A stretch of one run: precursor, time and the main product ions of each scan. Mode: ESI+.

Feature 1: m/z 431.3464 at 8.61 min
mz,intensity
431.346,999
223.152,635
429.246,532
249.155,504
277.176,504
223.000,486
307.173,476
176.000,467
331.175,467
345.269,467
267.172,458
376.226,458
217.157,448
287.726,448
291.075,439
149.018,430
335.174,430
122.107,401

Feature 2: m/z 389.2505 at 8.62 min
mz,intensity
389.252,999
387.242,354
149.166,212
131.999,205
147.114,198
342.877,194
109.102,190
221.155,175
262.147,175
135.116,171
333.169,171
331.221,168
191.180,164
340.893,160
165.126,157
387.385,157
125.061,153
179.139,153

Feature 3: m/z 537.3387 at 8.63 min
mz,intensity
535.326,999
423.188,534
236.133,517
213.075,476
535.381,453
276.116,395
366.250,378
147.122,372
165.088,372
204.135,372
173.134,354
207.074,354
534.379,337
418.188,325
360.180,314
423.335,314
272.821,302
295.117,302

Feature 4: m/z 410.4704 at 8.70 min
mz,intensity
410.468,999
109.100,104
256.280,81
119.089,77
291.146,70
125.094,69
186.218,69
333.241,69
381.156,67
111.080,66
135.118,66
235.099,66
111.113,65
151.979,65
293.211,65
97.061,63
250.174,63
139.105,62

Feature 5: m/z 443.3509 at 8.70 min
mz,intensity
441.350,999
443.349,635
441.252,157
181.104,129
247.089,117
349.308,113
296.177,109
121.098,105
123.097,101
372.283,101
231.097,99
255.115,99
429.310,99
219.215,91
307.159,87
109.095,83
220.889,83
327.821,81

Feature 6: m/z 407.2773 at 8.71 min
mz,intensity
343.223,999
405.219,725
123.038,654
251.131,654
259.149,642
112.078,630
334.285,619
294.299,606
349.181,606
349.230,606
123.081,595
95.994,583
217.198,583
295.146,571
309.164,571
135.115,559
405.246,559
96.078,547

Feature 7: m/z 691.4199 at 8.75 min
mz,intensity
691.418,999
358.306,279
288.920,129
674.309,127
117.095,110
263.248,110
513.325,106
689.366,106
177.114,104
689.492,102
195.108,100
363.280,98
379.209,98
688.534,98
235.093,94
393.160,92
203.133,90
327.137,90

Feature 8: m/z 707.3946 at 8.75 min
mz,intensity
707.387,999
375.326,561
365.103,382
375.243,382
317.104,376
194.095,348
350.187,348
295.213,309
373.341,303
137.110,298
343.087,298
295.133,281
443.325,275
187.115,270
646.056,270
403.312,264
404.772,264
123.113,258

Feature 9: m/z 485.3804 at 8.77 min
mz,intensity
485.378,999
425.313,209
186.123,200
258.275,184
116.070,178
233.174,171
340.221,168
483.519,165
159.115,162
324.249,159
466.552,155
291.160,152
265.059,149
302.690,149
191.174,146
193.083,146
233.114,146
99.040,143

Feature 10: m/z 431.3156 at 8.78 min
mz,intensity
429.293,999
165.085,831
429.332,696
429.247,662
347.225,629
217.081,617
169.048,573
123.075,561
141.051,550
148.033,550
297.141,550
127.075,539
305.244,539
389.329,539
163.036,528
349.193,528
380.147,528
146.844,517

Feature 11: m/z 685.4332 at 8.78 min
mz,intensity
685.435,999
445.182,240
291.116,215
154.134,190
175.132,177
383.164,174
313.202,171
335.196,168
276.171,164
331.265,164
353.177,164
568.355,164
410.483,158
600.391,158
331.186,155
133.083,152
407.222,152
451.263,149

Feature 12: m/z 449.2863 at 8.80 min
mz,intensity
447.285,999
449.284,629
205.083,205
447.234,205
245.230,202
274.696,182
270.837,178
165.086,175
317.179,175
179.068,172
119.082,168
387.291,165
279.161,161
337.160,161
109.099,158
149.133,155
237.107,155
427.183,151

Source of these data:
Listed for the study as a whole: Acropora, Porites
Mass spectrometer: maXis
Preparation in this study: Tissue discs extracted in 70% methanol/30% water; Bruker maXis qTOF, water-acetonitrile gradient with 0.1% formic acid, 0.5 ml/min, positive mode data-dependent MS/MS.
Run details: material: coral or algae tissue disc; extract: 70% methanol; transect sample: D; setting: Millennium island; method: maXis qTOF positive mode
Data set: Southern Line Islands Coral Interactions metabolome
